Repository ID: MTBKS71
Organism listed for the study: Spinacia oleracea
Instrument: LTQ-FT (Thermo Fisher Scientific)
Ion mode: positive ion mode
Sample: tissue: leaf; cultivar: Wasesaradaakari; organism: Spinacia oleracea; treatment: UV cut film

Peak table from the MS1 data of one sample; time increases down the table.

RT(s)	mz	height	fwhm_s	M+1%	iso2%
2736	691.026	1.7e4	15	-	-
2736	552.825	1.4e4	13	-	-
2736	460.689	9.6e3	9	-	-
2736	758.572	9.2e3	361	-	-
2738	921.372	1.0e4	15	-	-
2740	614.262	1.6e4	18	-	-
2740	691.042	1.6e4	20	-	-
2740	552.836	1.3e4	14	-	-
2740	789.759	1.3e4	22	-	-
2740	394.883	8.7e3	18	-	-
2742	506.325	2.7e4	13	23	-
2742	236.184	2.2e4	14	-	-
2742	502.578	1.0e4	13	-	-
2745	691.071	1.3e4	13	-	-
2745	614.287	1.2e4	5	-	-
2747	552.858	1.2e4	11	-	-
2747	502.598	9.0e3	16	-	-
2749	614.276	1.6e4	16	-	-
2749	552.849	1.3e4	9	-	-
2751	691.058	1.5e4	24	-	-
2751	789.777	1.2e4	20	-	-
2751	1105.672	9.9e3	15	-	-
2751	502.591	9.5e3	15	-	-
2751	460.708	9.0e3	31	-	-
2752	394.900	8.7e3	22	-	-
2754	308.001	2.3e4	33	-	-
2754	496.341	1.3e4	22	23	-
2756	425.265	1.1e4	7	-	-
2756	502.583	1.0e4	23	-	-
2758	236.184	2.2e4	13	-	-
2760	1382.051	9.1e3	20	-	-
2760	1105.654	8.6e3	20	-	-
2767	541.282	2.3e4	59	-	-
2767	1105.636	9.6e3	34	-	-
2769	236.184	2.5e4	34	-	-
2769	614.284	9.4e3	11	-	-
2769	460.699	9.1e3	18	-	-
2771	601.427	2.1e4	11	56	-
2771	691.034	1.7e4	52	-	-
2771	583.416	1.5e4	11	48	-
2771	789.761	1.3e4	20	-	-
2771	921.383	9.9e3	29	-	-
2771	425.261	9.5e3	23	-	-
2772	350.117	2.5e4	69	-	-
2772	614.265	1.6e4	9	-	-
2772	552.840	1.4e4	9	-	-
2772	389.112	1.0e4	9	-	-
2774	381.036	1.1e4	76	-	-
2774	933.636	8.7e3	14	-	-
2776	812.421	9.8e3	54	-	-
2778	614.238	1.5e4	9	-	-
2778	502.565	8.4e3	14	-	-
2779	339.346	1.2e4	27	-	-
2781	789.768	1.4e4	20	-	-
2781	787.606	1.3e4	386	-	-
2787	552.831	1.4e4	27	-	-
2787	789.749	1.4e4	11	-	-
2787	1382.026	1.1e4	48	-	-
2787	541.617	9.1e3	34	-	-
2787	425.261	8.9e3	21	-	-
2789	614.256	1.8e4	28	-	-
2789	502.571	1.1e4	32	-	-
2789	425.255	1.1e4	23	-	-
2789	394.883	1.1e4	36	-	-
2789	921.368	9.7e3	11	-	-
2789	460.694	9.2e3	22	-	-
2789	311.995	8.4e3	34	-	-
2790	309.998	2.3e4	109	-	-
2790	551.854	1.1e4	58	-	-
2792	691.010	1.3e4	9	-	-
2792	614.235	1.2e4	11	-	-
2792	552.813	1.0e4	25	-	-
2794	308.001	2.6e4	23	-	-
2794	691.022	1.6e4	23	-	-
2794	789.733	1.3e4	9	-	-
2794	322.274	1.1e4	9	-	-
2796	614.245	1.6e4	20	-	-
2796	705.592	1.4e4	211	-	-
2796	552.821	1.3e4	36	-	-
2798	394.879	1.0e4	36	-	-
2798	921.353	1.0e4	16	-	-
2799	614.268	1.4e4	16	-	-
2799	691.048	1.3e4	7	-	-
2803	916.610	1.3e4	67	37	-
2803	394.874	1.1e4	18	-	-
2803	425.249	1.1e4	21	-	-
2803	460.682	9.2e3	21	-	-
2806	460.700	8.0e3	14	-	-
2808	394.889	9.9e3	21	-	-
2808	425.264	8.5e3	18	-	-
2810	236.184	2.1e4	18	-	-
2810	795.574	9.0e3	13	-	-
2812	592.503	1.7e4	67	21	-
2813	614.290	1.7e4	9	-	-
2813	937.589	1.1e4	68	-	-
2813	660.425	8.0e3	18	-	-
2815	425.276	1.0e4	13	-	-
2817	614.254	1.9e4	24	-	-
2819	382.030	8.8e3	174	-	-
2821	1134.749	1.1e4	155	-	-
2821	425.265	1.0e4	20	-	-
2821	339.346	8.2e3	13	-	-
2823	1267.717	8.1e3	49	154	-
2825	691.045	1.8e4	24	-	-
2825	614.265	1.7e4	22	-	-
2825	502.576	1.1e4	24	-	-
2825	394.887	1.1e4	20	-	-
2825	425.260	1.0e4	15	-	-
2825	460.697	9.8e3	15	-	-
2825	381.036	9.7e3	49	-	-
2828	786.603	2.5e4	395	-	-
2828	915.606	2.4e4	67	-	-
2828	789.763	1.4e4	22	-	-
2828	502.583	9.4e3	20	-	-
2828	460.703	8.3e3	30	-	-
2830	502.570	9.4e3	11	-	-
2830	460.692	8.9e3	7	-	-
2830	953.563	8.6e3	32	63	-
2832	308.001	2.6e4	26	-	-
2832	774.603	1.6e4	455	-	-
2832	772.588	8.1e3	122	-	-
2832	1264.719	8.0e3	17	69	-
2834	309.998	2.7e4	28	18	29
2834	760.587	2.4e4	364	48	-
2834	635.432	1.5e4	20	49	-
2836	350.117	2.5e4	28	-	-
2836	614.283	1.9e4	11	-	-
2836	691.061	1.8e4	11	-	-
2836	789.780	1.5e4	22	-	-
2836	921.405	1.2e4	15	-	-
2836	460.711	1.1e4	11	-	-
2836	1105.681	1.1e4	11	-	-
2836	617.422	1.1e4	32	33	-
2836	502.594	1.1e4	7	-	-
2836	425.276	8.7e3	15	-	-
2837	583.416	1.6e4	13	47	-
2837	601.427	1.4e4	17	56	-
2843	551.353	9.8e3	23	-	-
2845	691.088	1.8e4	11	-	-
2845	552.870	1.5e4	11	-	-
2845	1071.570	1.3e4	17	147	-
2845	502.610	1.2e4	6	-	-
2845	394.908	1.2e4	19	-	-
2845	425.287	1.1e4	9	-	-
2845	460.727	1.1e4	8	-	-
2845	1077.237	1.0e4	11	74	-
2847	789.795	1.4e4	15	-	-
2847	921.421	1.2e4	18	-	-
2851	368.576	8.7e3	11	-	-
2851	541.615	8.0e3	55	-	-
2854	614.261	1.4e4	17	-	-
2854	552.841	1.3e4	9	-	-
2854	394.890	9.5e3	7	-	-
2854	502.584	8.1e3	13	-	-
2854	425.263	8.0e3	15	-	-
2858	552.832	9.4e3	9	-	-
2858	691.038	9.1e3	8	-	-
2858	394.885	8.3e3	19	-	-
2862	1133.747	2.7e4	388	-	-
2862	1105.675	1.1e4	19	-	-
2864	309.998	2.4e4	25	-	-
2864	795.575	1.1e4	136	-	-
2864	394.897	9.5e3	8	-	-
2864	460.712	9.3e3	12	-	-
2864	502.594	8.8e3	6	-	-
2866	541.616	8.1e3	34	-	-
2868	236.184	2.3e4	44	-	-
2868	691.085	1.4e4	11	-	-
2868	614.297	1.3e4	19	-	-
2868	789.809	1.1e4	12	-	-
2868	353.269	8.7e3	10	-	-
2868	394.912	8.1e3	13	-	-
2869	541.282	2.0e4	25	-	-
2869	614.290	1.7e4	25	-	-
2869	789.794	1.5e4	13	-	-
2869	502.606	1.1e4	10	-	-
2869	425.284	1.1e4	15	-	-
2869	460.723	9.6e3	10	-	-
2875	469.355	9.7e3	19	-	-
2877	551.353	9.2e3	38	-	-
2879	502.590	1.0e4	15	-	-
2881	614.272	1.5e4	21	-	-
2881	552.848	1.4e4	15	-	-
2883	1382.081	1.1e4	54	-	-
2883	394.895	1.0e4	21	-	-
2883	425.274	1.0e4	46	-	-
2883	921.406	9.7e3	33	-	-
2883	460.708	9.1e3	32	-	-
2885	236.184	2.4e4	12	8	-
2885	381.036	9.8e3	49	-	-
2887	308.001	2.5e4	44	-	-
2889	617.515	1.6e4	38	-	-
2891	779.569	1.1e4	44	-	-
2891	311.995	8.4e3	25	-	-
2891	601.427	7.9e3	25	-	-
2893	1105.673	1.3e4	34	-	-
2893	552.854	1.3e4	17	-	-
2893	502.597	9.0e3	45	-	-
2895	691.060	1.6e4	31	-	-
2895	614.279	1.6e4	21	-	-
